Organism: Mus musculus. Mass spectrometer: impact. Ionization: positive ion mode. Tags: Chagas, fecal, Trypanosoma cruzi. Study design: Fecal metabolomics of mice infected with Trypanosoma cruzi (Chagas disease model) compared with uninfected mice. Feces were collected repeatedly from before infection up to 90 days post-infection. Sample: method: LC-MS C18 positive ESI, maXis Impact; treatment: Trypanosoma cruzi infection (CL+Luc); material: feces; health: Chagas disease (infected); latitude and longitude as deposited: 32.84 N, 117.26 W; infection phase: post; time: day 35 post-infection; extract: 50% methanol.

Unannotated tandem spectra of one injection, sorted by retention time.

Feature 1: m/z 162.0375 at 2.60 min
79.0616, 322 | 89.0453, 3823 | 90.0476, 358 | 91.0611, 268 | 95.0564, 272 | 104.0558, 310 | 105.0534, 724 | 106.0705, 676 | 107.0564, 1002 | 116.0560, 9999 | 117.0412, 390 | 117.0621, 1593 | 119.0282, 330 | 119.0549, 276 | 128.0289, 402 | 133.0585, 788 | 134.0663, 3437 | 135.0698, 237 | 136.0280, 227 | 137.0347, 509 | 142.0306, 211 | 143.0406, 505 | 144.0507, 7040 | 145.0562, 849 | 146.0660, 825 | 148.0143, 372 | 148.0432, 356 | 160.0454, 266

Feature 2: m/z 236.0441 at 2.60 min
84.0875, 314 | 86.1037, 237 | 91.0633, 263 | 116.0563, 803 | 119.0558, 654 | 133.0584, 443 | 134.0665, 1201 | 144.0499, 1443 | 146.0659, 373 | 147.0497, 1745 | 148.0486, 314 | 161.0532, 715 | 162.0606, 9999 | 163.0644, 755 | 164.0766, 398 | 174.0241, 351 | 178.0546, 351 | 188.0724, 307 | 192.0376, 681 | 202.0216, 794 | 203.9450, 231 | 208.0120, 254 | 208.0647, 287 | 210.0483, 1092 | 216.9464, 328 | 220.0337, 834 | 228.0595, 782 | 230.0388, 263

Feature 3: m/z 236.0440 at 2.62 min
116.0561, 630 | 119.0544, 388 | 134.0663, 1120 | 144.0503, 1553 | 146.0655, 374 | 147.0503, 812 | 148.0458, 392 | 160.0821, 228 | 162.0606, 9999 | 163.0635, 1090 | 164.0755, 431 | 188.0730, 222 | 190.0559, 277 | 192.0377, 638 | 200.0050, 206 | 202.0220, 517 | 205.9934, 203 | 208.0344, 454 | 208.0630, 406 | 210.0488, 1205 | 218.0175, 291 | 220.0329, 1250 | 226.0419, 252 | 228.0592, 876 | 233.9926, 354

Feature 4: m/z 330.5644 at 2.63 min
134.0664, 360 | 144.0505, 399 | 162.0607, 9999 | 163.0637, 834 | 190.0551, 262 | 192.0383, 377 | 202.0227, 630 | 208.0651, 948 | 210.0486, 823 | 220.0328, 925 | 228.0589, 617 | 236.0285, 345 | 238.0432, 1488 | 246.0125, 575 | 254.0381, 721 | 256.0535, 1522 | 264.0226, 1582 | 282.0329, 4226 | 283.0352, 453 | 300.0424, 765

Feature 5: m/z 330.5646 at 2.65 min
134.0664, 356 | 144.0501, 491 | 162.0607, 9999 | 163.0637, 915 | 190.0544, 320 | 192.0385, 352 | 202.0228, 690 | 208.0654, 888 | 210.0487, 745 | 220.0326, 957 | 228.0592, 592 | 236.0281, 373 | 238.0430, 1510 | 246.0119, 614 | 254.0378, 726 | 256.0539, 1510 | 264.0222, 1741 | 282.0327, 4223 | 283.0365, 377 | 300.0431, 689

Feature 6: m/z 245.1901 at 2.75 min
70.0741, 437 | 72.0897, 546 | 84.0886, 638 | 85.0369, 1207 | 86.1042, 4428 | 110.0773, 444 | 116.0546, 898 | 119.0913, 523 | 120.0873, 1167 | 130.0972, 556 | 134.0656, 2695 | 136.0824, 506 | 144.0502, 2384 | 146.0642, 658 | 162.0604, 9999 | 163.0652, 668 | 175.1259, 516 | 190.0229, 727 | 192.0385, 1095 | 202.0225, 1565 | 208.0322, 1059 | 210.0496, 3117 | 218.0161, 694 | 220.0322, 1766 | 226.0430, 776 | 228.0586, 2318 | 236.0262, 960 | 238.0437, 2856

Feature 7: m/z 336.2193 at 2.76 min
70.0740, 983 | 72.0885, 1805 | 86.1036, 1296 | 99.0981, 1185 | 100.0829, 9999 | 107.0551, 1659 | 110.0777, 989 | 129.1075, 1240 | 130.0910, 1359 | 136.0802, 1394 | 146.0654, 1546 | 147.1192, 1665 | 162.0589, 2807 | 170.1725, 1546 | 171.1194, 1359 | 171.1561, 1791 | 188.1808, 1443 | 206.1228, 2195 | 216.0920, 1066 | 220.1374, 2593 | 238.0430, 1338 | 248.1663, 1714 | 256.0531, 1205 | 264.0228, 1623 | 265.0269, 1038 | 282.0310, 4411 | 283.0358, 1407 | 319.2041, 2104

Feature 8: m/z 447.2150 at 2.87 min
72.0890, 256 | 84.0888, 296 | 86.1050, 558 | 101.0783, 249 | 116.0768, 247 | 117.0396, 533 | 136.0822, 595 | 138.0586, 240 | 145.0334, 3344 | 146.0368, 468 | 147.0507, 266 | 148.0596, 230 | 149.0677, 368 | 157.1399, 327 | 165.0612, 290 | 173.1364, 219 | 175.0438, 1111 | 177.0597, 9999 | 178.0647, 942 | 185.1720, 234 | 189.0948, 230 | 201.1285, 409 | 229.1610, 303 | 293.0891, 281 | 311.0931, 586 | 312.0960, 310 | 341.1072, 249 | 359.1155, 409

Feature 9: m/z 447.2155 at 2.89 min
84.0511, 442 | 84.0893, 823 | 86.1037, 1537 | 116.0771, 402 | 129.1110, 445 | 132.1069, 515 | 136.0800, 757 | 137.0643, 385 | 144.0753, 525 | 145.0332, 2323 | 146.0345, 603 | 157.1395, 1058 | 169.1020, 492 | 173.1352, 428 | 175.0452, 947 | 177.0602, 9999 | 178.0600, 626 | 187.1120, 874 | 199.1131, 475 | 201.1275, 753 | 215.1056, 459 | 217.0872, 549 | 229.1216, 412 | 233.1525, 586 | 251.1405, 626 | 272.1270, 388 | 311.0974, 626 | 359.1173, 683

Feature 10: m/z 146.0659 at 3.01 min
75.0321, 479 | 91.0614, 1188 | 95.0557, 277 | 101.0455, 466 | 103.0612, 240 | 105.0515, 431 | 117.0636, 1245 | 118.0733, 471 | 119.0538, 353 | 128.0557, 9999 | 129.0525, 2644 | 130.0507, 322 | 130.0693, 240 | 132.0510, 242 | 146.0658, 4960

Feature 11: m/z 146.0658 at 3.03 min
75.0316, 344 | 91.0613, 1521 | 95.0559, 227 | 101.0450, 383 | 102.0519, 356 | 103.0606, 289 | 105.0515, 1009 | 117.0642, 1084 | 118.0719, 511 | 119.0556, 355 | 128.0556, 9999 | 129.0568, 2759 | 130.0520, 573 | 130.0684, 706 | 132.0508, 818 | 146.0661, 4130

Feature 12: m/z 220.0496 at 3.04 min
91.0594, 376 | 107.0576, 603 | 110.0799, 341 | 118.0723, 392 | 119.0543, 517 | 119.0780, 399 | 128.0551, 2824 | 129.0597, 525 | 130.0705, 964 | 132.0505, 1155 | 146.0654, 9999 | 147.0684, 904 | 150.0618, 787 | 162.0602, 1426 | 178.0558, 721 | 184.0143, 1140 | 185.0593, 384 | 186.0271, 333 | 192.0399, 403 | 192.0705, 329 | 194.0528, 435 | 202.0230, 2671 | 208.0332, 302

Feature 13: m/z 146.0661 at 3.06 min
77.0468, 203 | 91.0612, 1549 | 95.0557, 406 | 101.0452, 422 | 102.0525, 257 | 104.0574, 324 | 105.0511, 754 | 117.0634, 948 | 118.0707, 337 | 119.0558, 399 | 128.0559, 9999 | 129.0576, 3188 | 130.0473, 668 | 130.0686, 521 | 132.0511, 1014 | 133.0585, 203 | 144.0500, 202 | 146.0657, 4045

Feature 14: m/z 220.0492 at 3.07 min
91.0628, 592 | 107.0546, 874 | 118.0720, 845 | 128.0558, 3127 | 129.0531, 707 | 130.0713, 1627 | 132.0516, 713 | 144.0475, 518 | 146.0652, 9999 | 147.0690, 1236 | 150.0656, 661 | 156.0614, 2219 | 157.0657, 431 | 160.0282, 834 | 162.0593, 2932 | 169.0326, 1196 | 174.0248, 1421 | 176.9833, 454 | 183.0278, 810 | 184.0137, 1708 | 184.0592, 1305 | 186.0291, 914 | 192.0400, 632 | 202.0220, 2617 | 204.0412, 834

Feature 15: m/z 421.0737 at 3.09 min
72.0867, 984 | 84.0885, 877 | 86.1037, 1230 | 120.0870, 1080 | 129.1084, 1016 | 130.0922, 1465 | 136.0817, 2433 | 146.0656, 1343 | 159.0995, 1096 | 170.0662, 914 | 204.0388, 984 | 220.0349, 1096 | 222.0467, 1064 | 230.0178, 1166 | 238.0408, 1182 | 240.0579, 2363 | 247.1156, 871 | 248.0281, 4138 | 263.1457, 1283 | 266.0369, 9999 | 273.0691, 1359 | 275.2139, 1433 | 276.2016, 4541 | 284.0472, 1786 | 321.2219, 1855 | 339.2328, 2876 | 340.2335, 1241 | 418.1319, 1914

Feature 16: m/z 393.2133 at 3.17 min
70.0759, 408 | 84.0877, 705 | 86.1041, 981 | 110.0769, 515 | 120.0874, 1265 | 130.0945, 1073 | 136.0822, 358 | 138.0617, 297 | 146.0672, 416 | 147.0511, 360 | 148.0098, 295 | 156.0817, 305 | 159.0954, 358 | 175.1273, 331 | 185.1693, 313 | 200.0315, 313 | 216.0935, 3205 | 217.1005, 481 | 218.1098, 363 | 230.1098, 295 | 240.0932, 1236 | 241.0981, 334 | 241.1444, 455 | 246.1032, 392 | 268.0878, 363 | 300.1144, 2062 | 301.1200, 313 | 393.2124, 9999

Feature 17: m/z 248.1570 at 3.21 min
84.0887, 1869 | 91.0606, 854 | 103.0612, 691 | 104.0665, 453 | 105.0765, 365 | 107.0551, 2189 | 110.1010, 477 | 112.1188, 2707 | 113.0775, 1311 | 119.0560, 1194 | 120.0633, 1081 | 129.1450, 503 | 131.0562, 1113 | 141.0748, 342 | 155.1239, 6430 | 156.1258, 346 | 179.0918, 749 | 182.0779, 917 | 197.1003, 409 | 197.1349, 355 | 207.0856, 573 | 210.0717, 1220 | 211.0780, 499 | 223.0323, 549 | 225.0957, 9999 | 226.0990, 1106 | 229.2057, 496 | 241.0434, 480

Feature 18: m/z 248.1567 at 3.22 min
84.0885, 1294 | 91.0613, 876 | 103.0607, 763 | 104.0687, 578 | 107.0552, 1119 | 112.1184, 2766 | 113.0772, 1157 | 119.0558, 740 | 120.0631, 978 | 121.0716, 338 | 129.1450, 476 | 131.0559, 930 | 155.1240, 6225 | 156.1271, 451 | 163.0440, 399 | 179.0908, 636 | 182.0791, 798 | 197.0992, 431 | 205.0219, 385 | 207.0848, 659 | 209.0451, 349 | 210.0727, 1564 | 211.0801, 673 | 223.0342, 918 | 225.0956, 9999 | 226.0994, 1274 | 229.2068, 340 | 241.0400, 556

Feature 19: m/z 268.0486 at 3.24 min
94.0719, 8437 | 97.9981, 3549 | 116.0083, 3857 | 120.0506, 2517 | 124.0133, 2788 | 130.0717, 5551 | 133.0822, 2749 | 136.0277, 2234 | 138.0425, 9999 | 140.0080, 2724 | 142.0233, 9477 | 146.0657, 7646 | 148.0441, 9301 | 151.0458, 2322 | 152.0345, 2693 | 157.0344, 2844 | 158.0173, 2700 | 160.0342, 6977 | 162.0435, 3479 | 175.0447, 2568 | 178.0446, 3347 | 183.0494, 2573 | 201.0595, 3222 | 205.0219, 2246 | 209.0437, 5834 | 211.0424, 2676 | 223.0327, 2485 | 241.0449, 3191

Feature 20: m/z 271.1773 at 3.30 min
84.0896, 1111 | 105.0757, 894 | 107.0558, 9999 | 108.0594, 750 | 110.0775, 487 | 112.1192, 3361 | 113.0752, 950 | 120.0871, 687 | 121.0713, 1052 | 129.1445, 649 | 130.0732, 463 | 132.0626, 754 | 133.0694, 866 | 135.0503, 1466 | 148.0589, 876 | 149.0660, 473 | 150.0733, 5888 | 151.0797, 1069 | 155.1239, 4314 | 163.0810, 2041 | 165.0972, 2966 | 187.0382, 484 | 191.0762, 4985 | 192.0824, 547 | 201.1138, 603 | 206.1221, 943 | 211.0400, 470 | 212.1847, 814

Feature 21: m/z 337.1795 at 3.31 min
84.0883, 1175 | 85.0369, 803 | 86.1049, 918 | 105.0756, 796 | 120.0858, 1837 | 122.0693, 864 | 123.0506, 1060 | 124.0816, 824 | 132.0871, 5497 | 136.0819, 1992 | 138.0968, 9999 | 139.0989, 945 | 146.0662, 1074 | 147.0477, 1424 | 150.0614, 1175 | 154.0919, 831 | 162.0594, 1094 | 168.0704, 756 | 175.0436, 1472 | 175.0838, 736 | 178.0916, 6801 | 179.0934, 925 | 182.0889, 1006 | 196.1039, 3383 | 200.0976, 1283 | 207.0689, 4084 | 289.1516, 891 | 337.1746, 1080

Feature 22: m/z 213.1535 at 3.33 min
79.0623, 1265 | 81.0749, 402 | 83.0563, 602 | 84.9663, 735 | 91.0633, 989 | 93.0773, 3835 | 95.0568, 741 | 97.0723, 677 | 105.0508, 738 | 105.0764, 611 | 107.0560, 435 | 107.0929, 1684 | 117.0764, 472 | 131.0903, 432 | 133.1071, 1909 | 135.0833, 284 | 135.1230, 9999 | 136.1280, 732 | 145.0188, 245 | 149.1380, 953 | 151.1186, 342 | 153.1314, 372 | 185.0744, 263

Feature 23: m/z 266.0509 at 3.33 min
84.0888, 880 | 86.1044, 712 | 97.9985, 1445 | 107.0569, 1033 | 110.0752, 908 | 120.0867, 1837 | 130.0700, 712 | 133.1072, 775 | 136.0468, 908 | 140.0085, 1648 | 142.0217, 1473 | 152.0320, 747 | 157.0370, 733 | 158.0193, 1612 | 160.0284, 1955 | 171.1228, 768 | 175.0418, 964 | 178.0371, 9999 | 180.0310, 719 | 193.0394, 796 | 202.0452, 733 | 223.0424, 1389 | 229.0495, 1208 | 233.9945, 2276 | 241.0518, 1612 | 252.0055, 7577 | 253.0095, 838 | 264.1186, 747

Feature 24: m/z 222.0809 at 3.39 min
107.0558, 1875 | 116.0563, 634 | 134.0660, 989 | 144.0506, 1565 | 148.0456, 595 | 162.0611, 9999 | 163.0630, 649 | 206.1228, 422

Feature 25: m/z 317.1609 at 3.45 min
86.1033, 859 | 87.1045, 291 | 107.0554, 309 | 120.0864, 828 | 132.0877, 302 | 137.0651, 630 | 144.0830, 383 | 145.0319, 397 | 151.0790, 353 | 157.1402, 464 | 159.0981, 607 | 162.0587, 468 | 167.0733, 300 | 177.0554, 390 | 179.0779, 568 | 188.0743, 378 | 200.0863, 309 | 202.1013, 450 | 225.0831, 418 | 230.0950, 369 | 245.1411, 9999 | 246.1446, 674 | 247.1423, 461 | 251.0306, 302 | 269.0378, 402 | 273.1033, 434 | 287.0458, 1188 | 317.1607, 8222

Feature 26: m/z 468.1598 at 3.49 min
72.0886, 99 | 107.0559, 116 | 120.0874, 165 | 136.0819, 191 | 137.0652, 274 | 191.0639, 150 | 205.1384, 212 | 206.1228, 1141 | 209.0762, 118 | 220.1391, 83 | 235.1481, 227 | 236.1329, 1037 | 249.1035, 106 | 276.2089, 110 | 277.1963, 243 | 294.0391, 145 | 294.2229, 93 | 306.2202, 132 | 307.1517, 79 | 307.2032, 132 | 312.0439, 112 | 324.2330, 96 | 352.0749, 263 | 393.2115, 174 | 410.1186, 203 | 455.2563, 163 | 465.2360, 183 | 468.1599, 9999

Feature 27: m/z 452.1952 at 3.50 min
84.0880, 349 | 86.1044, 673 | 120.0883, 1015 | 136.0819, 558 | 147.1192, 355 | 148.0093, 471 | 157.9949, 853 | 167.0827, 417 | 174.0264, 406 | 180.1059, 453 | 188.0411, 1326 | 215.1302, 729 | 239.1784, 1233 | 240.1800, 371 | 258.1206, 531 | 260.0602, 1542 | 261.0685, 438 | 273.1726, 1568 | 299.1869, 6391 | 300.1910, 784 | 318.1027, 589 | 376.1414, 451 | 412.1110, 788 | 414.1295, 475 | 427.2050, 566 | 430.1229, 693 | 445.2151, 402 | 452.1937, 9999

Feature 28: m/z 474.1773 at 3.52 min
72.0892, 165 | 84.0894, 99 | 86.1047, 109 | 107.0549, 267 | 112.1178, 111 | 137.0652, 476 | 179.0754, 187 | 205.1381, 267 | 206.1226, 2783 | 207.1260, 348 | 220.1368, 151 | 235.1488, 307 | 236.1325, 1334 | 237.1353, 206 | 250.1471, 375 | 276.2101, 181 | 277.1950, 378 | 294.2249, 208 | 306.2227, 237 | 307.2056, 294 | 324.2337, 227 | 454.2688, 105 | 455.2582, 1071 | 456.2598, 252 | 471.1624, 122 | 472.1551, 303 | 472.2834, 1999 | 474.1773, 9999

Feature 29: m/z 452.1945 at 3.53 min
70.0722, 816 | 86.1038, 1183 | 107.0562, 1252 | 110.0783, 751 | 120.0871, 1421 | 126.0973, 2280 | 136.0817, 1161 | 147.1201, 716 | 148.0084, 721 | 157.9933, 993 | 159.1189, 898 | 174.0244, 1023 | 180.1077, 2197 | 188.0393, 1356 | 215.1302, 1463 | 239.1804, 7748 | 240.1845, 1295 | 260.0592, 1814 | 273.1701, 2171 | 299.1874, 6313 | 300.1962, 1092 | 318.1004, 967 | 376.1465, 1019 | 412.1108, 2042 | 427.1985, 1373 | 430.1266, 920 | 445.2153, 730 | 452.1954, 9999

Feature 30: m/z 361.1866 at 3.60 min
110.0775, 363 | 120.0881, 305 | 147.1228, 220 | 287.1428, 494 | 289.1664, 9999 | 290.1694, 1222 | 291.1696, 216 | 303.1819, 222 | 361.1865, 7011

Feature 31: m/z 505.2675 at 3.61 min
70.0727, 970 | 86.1024, 1261 | 120.0867, 3933 | 136.0821, 736 | 137.0667, 1955 | 156.0856, 558 | 159.0958, 868 | 166.0906, 572 | 179.0757, 602 | 180.1056, 546 | 205.1006, 516 | 229.1594, 9999 | 230.1619, 1215 | 236.1328, 5634 | 237.1368, 1113 | 249.1290, 1808 | 250.1470, 1300 | 279.1367, 1816 | 307.1302, 708 | 307.2074, 766 | 323.0931, 592 | 324.2321, 558 | 347.1273, 544 | 485.2659, 2217 | 486.2681, 1014 | 502.2955, 2973 | 503.2423, 567 | 503.2954, 2469

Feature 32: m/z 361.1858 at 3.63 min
86.1044, 264 | 110.0770, 294 | 120.0884, 217 | 231.1225, 224 | 287.1427, 298 | 289.1657, 9999 | 290.1697, 1132 | 361.1865, 6049

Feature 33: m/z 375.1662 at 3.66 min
72.0888, 507 | 84.0889, 454 | 86.1036, 565 | 91.0614, 309 | 93.0775, 469 | 105.0772, 327 | 107.0935, 388 | 110.0754, 570 | 120.0880, 1174 | 126.0289, 484 | 130.0708, 363 | 136.0807, 449 | 143.0895, 304 | 145.1070, 431 | 159.1228, 309 | 166.0921, 740 | 172.1204, 776 | 173.1004, 449 | 185.1691, 357 | 215.1466, 357 | 217.1396, 910 | 245.1066, 355 | 245.1425, 720 | 264.0264, 340 | 303.1461, 9999 | 304.1479, 1432 | 317.1581, 433 | 375.1653, 6152

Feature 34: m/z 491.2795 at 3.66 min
70.0354, 394 | 70.0729, 534 | 86.1048, 751 | 110.0774, 613 | 116.0776, 1194 | 120.0870, 1859 | 130.0554, 586 | 136.0824, 761 | 145.0664, 9999 | 146.0702, 997 | 147.1218, 458 | 159.0972, 507 | 166.0942, 409 | 171.1558, 992 | 187.1496, 441 | 199.1501, 2438 | 201.1284, 394 | 227.1443, 810 | 229.1580, 411 | 233.1669, 500 | 263.1445, 1071 | 307.1295, 532 | 333.1152, 940 | 405.1600, 606 | 472.2162, 463 | 489.1970, 426 | 489.2322, 424 | 491.2832, 485

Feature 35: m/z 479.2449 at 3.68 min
85.0358, 417 | 86.1048, 788 | 101.0771, 432 | 110.0783, 369 | 116.0766, 2854 | 120.0873, 4660 | 121.0918, 328 | 126.0281, 1684 | 142.1273, 347 | 143.1268, 381 | 144.1081, 524 | 147.1217, 1294 | 157.1076, 680 | 165.1324, 401 | 175.1174, 1498 | 187.1493, 9999 | 188.1519, 976 | 193.1281, 1518 | 215.1432, 2193 | 263.1430, 2722 | 264.1474, 457 | 318.1388, 384 | 353.2467, 444 | 354.2305, 2854 | 355.2345, 1077 | 407.2282, 2007 | 408.2306, 493 | 479.2454, 4074

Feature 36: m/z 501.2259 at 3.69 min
86.1043, 1360 | 110.0775, 726 | 120.0875, 1058 | 132.0711, 658 | 136.0812, 911 | 137.0651, 575 | 143.1246, 671 | 144.1067, 744 | 148.0095, 9999 | 156.0833, 1058 | 159.1009, 728 | 177.0593, 1427 | 229.1593, 1142 | 232.1344, 814 | 236.1332, 2364 | 245.1487, 782 | 317.1389, 3022 | 318.1412, 561 | 340.1247, 1620 | 358.1322, 726 | 372.1467, 1040 | 442.1537, 3347 | 443.1581, 726 | 480.2803, 650 | 480.3124, 997 | 498.2846, 1369 | 499.2604, 978 | 501.2279, 5122

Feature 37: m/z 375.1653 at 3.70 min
70.0740, 1907 | 86.1036, 4052 | 107.0915, 834 | 119.0915, 805 | 120.0873, 5737 | 123.0499, 914 | 130.0903, 994 | 133.1095, 841 | 134.1071, 848 | 137.0672, 856 | 147.1228, 1595 | 159.1223, 884 | 161.0654, 805 | 166.0941, 2103 | 168.1072, 1073 | 188.0746, 820 | 217.1376, 1110 | 256.0496, 892 | 257.1124, 906 | 263.1439, 2262 | 264.1457, 1603 | 295.1243, 812 | 303.1461, 9999 | 304.1490, 1603 | 313.1099, 812 | 317.1614, 805 | 373.2528, 826 | 375.1659, 6025

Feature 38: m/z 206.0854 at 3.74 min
118.0716, 471 | 124.0828, 205 | 128.0556, 3005 | 129.0572, 286 | 132.0497, 1416 | 146.0661, 9999 | 147.0694, 488 | 174.9897, 264

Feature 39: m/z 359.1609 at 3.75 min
84.0877, 531 | 86.1039, 4799 | 96.0514, 602 | 103.0630, 578 | 105.0781, 558 | 120.0871, 464 | 123.0490, 514 | 130.0716, 534 | 130.0912, 632 | 132.1091, 464 | 136.0811, 676 | 137.0657, 602 | 146.0647, 740 | 164.0759, 729 | 199.1858, 934 | 203.0613, 497 | 204.0688, 7060 | 205.0703, 870 | 206.0472, 2488 | 221.0723, 992 | 222.0821, 655 | 245.1913, 420 | 283.1425, 447 | 289.1657, 834 | 299.1402, 491 | 327.1344, 1428 | 357.1815, 709 | 359.1609, 9999

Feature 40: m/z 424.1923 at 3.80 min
124.0817, 1323 | 180.1074, 9999 | 181.1105, 1075 | 292.2305, 240 | 303.1745, 1667 | 304.1786, 381 | 335.0588, 246 | 359.1300, 217 | 377.1406, 215

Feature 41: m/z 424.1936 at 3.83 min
124.0815, 1286 | 167.0754, 263 | 180.1073, 9999 | 181.1101, 1279 | 254.0742, 217 | 292.2289, 309 | 303.1743, 1666 | 304.1801, 221

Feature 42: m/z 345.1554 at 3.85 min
105.0753, 415 | 120.0901, 313 | 121.1086, 418 | 133.1076, 352 | 137.0662, 346 | 145.1042, 340 | 146.0677, 391 | 147.1215, 671 | 149.0664, 328 | 159.0949, 439 | 166.0915, 439 | 173.1360, 463 | 211.1167, 307 | 215.0933, 346 | 215.1288, 686 | 230.0468, 445 | 237.0727, 382 | 273.1353, 9760 | 274.1400, 923 | 275.1437, 484 | 281.1071, 343 | 287.1496, 842 | 299.1046, 346 | 309.0896, 370 | 327.1014, 457 | 327.1316, 310 | 343.1663, 445 | 345.1542, 9999

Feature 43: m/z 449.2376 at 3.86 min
86.1034, 421 | 110.0791, 415 | 120.0877, 626 | 124.0811, 347 | 136.0844, 285 | 146.0890, 286 | 159.0974, 795 | 164.0779, 258 | 180.1067, 1229 | 181.1099, 309 | 216.1072, 524 | 239.1824, 267 | 255.1172, 273 | 262.1132, 279 | 263.1420, 408 | 295.1126, 271 | 303.1777, 294 | 305.1102, 249 | 308.1152, 863 | 345.1711, 250 | 365.1682, 273 | 377.2174, 9999 | 378.2200, 2077 | 379.2240, 309 | 427.2046, 298 | 430.1689, 250 | 447.2317, 266 | 449.2379, 9467

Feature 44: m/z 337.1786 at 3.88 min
124.0814, 1506 | 136.0816, 3296 | 137.0842, 279 | 164.0760, 9999 | 165.0794, 698 | 181.1038, 288 | 182.0867, 1963

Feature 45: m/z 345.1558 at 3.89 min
81.0779, 1064 | 86.1033, 970 | 95.0916, 854 | 119.0912, 876 | 121.1075, 1144 | 124.0822, 1188 | 135.1244, 963 | 137.0666, 1006 | 147.1228, 963 | 157.1039, 934 | 159.1202, 1825 | 161.1366, 854 | 171.1208, 847 | 180.0884, 847 | 207.1225, 840 | 225.0954, 847 | 240.1028, 862 | 244.0930, 811 | 256.0524, 934 | 273.1344, 9613 | 274.1393, 1079 | 287.1451, 920 | 297.1323, 854 | 299.1041, 1528 | 303.1141, 890 | 309.0891, 984 | 327.1043, 963 | 345.1563, 9999

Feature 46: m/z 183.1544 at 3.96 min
72.0893, 9999 | 73.0928, 1202 | 91.0597, 493 | 136.0822, 2649 | 158.9721, 499 | 174.9895, 1185 | 176.9837, 868

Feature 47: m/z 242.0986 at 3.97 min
94.0481, 779 | 107.0554, 420 | 122.0420, 1578 | 137.0658, 9999 | 138.0688, 846 | 150.0725, 690 | 159.1222, 493 | 160.9964, 1651 | 165.0450, 432 | 172.0936, 484 | 174.0485, 481 | 179.0068, 3630 | 183.0790, 487 | 187.0815, 511 | 193.0698, 414 | 197.0170, 4177 | 205.0916, 520 | 210.0280, 478 | 211.0347, 909 | 211.0833, 1341 | 215.0277, 3845 | 216.0830, 432 | 228.0346, 496 | 229.0423, 554 | 229.0895, 1141 | 237.0369, 834 | 239.0239, 505 | 242.0965, 550

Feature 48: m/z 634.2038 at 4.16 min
319.1696, 201 | 518.2289, 295 | 522.2501, 283 | 534.2219, 1473 | 535.2249, 453 | 536.2372, 9999 | 537.2409, 3283 | 538.2377, 805 | 552.2340, 263 | 554.2468, 864 | 555.2524, 258

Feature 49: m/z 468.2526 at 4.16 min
110.0777, 2071 | 124.0834, 449 | 145.1070, 201 | 156.0827, 3474 | 157.0848, 366 | 166.0910, 370 | 180.1070, 3122 | 181.1129, 322 | 271.1464, 347 | 285.1621, 1533 | 286.1653, 533 | 303.1725, 358 | 343.1674, 1571 | 344.1767, 9999 | 345.1818, 3488 | 346.1859, 514 | 349.1729, 216 | 422.3015, 221 | 426.0939, 401 | 465.2082, 293 | 466.2957, 501 | 468.2547, 937

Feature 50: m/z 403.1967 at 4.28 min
121.1095, 220 | 131.0915, 215 | 273.1353, 346 | 273.1727, 1019 | 331.1759, 9999 | 332.1782, 1830 | 333.1832, 262 | 345.1927, 1189 | 403.1975, 8725

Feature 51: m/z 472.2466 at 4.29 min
110.0782, 716 | 124.0837, 351 | 156.0822, 1254 | 157.0839, 446 | 166.0913, 408 | 168.0725, 744 | 180.1073, 9999 | 181.1103, 1628 | 229.0798, 483 | 247.0894, 817 | 253.1493, 483 | 303.1738, 1867 | 304.1777, 585 | 333.1765, 327 | 345.1809, 750 | 347.1635, 1972 | 348.1613, 471 | 349.1731, 298 | 351.1869, 1014 | 352.1929, 242 | 369.1990, 953 | 387.2108, 298 | 423.3069, 282 | 433.1651, 328 | 451.1686, 1059 | 469.3107, 861 | 470.2617, 347 | 470.3163, 435
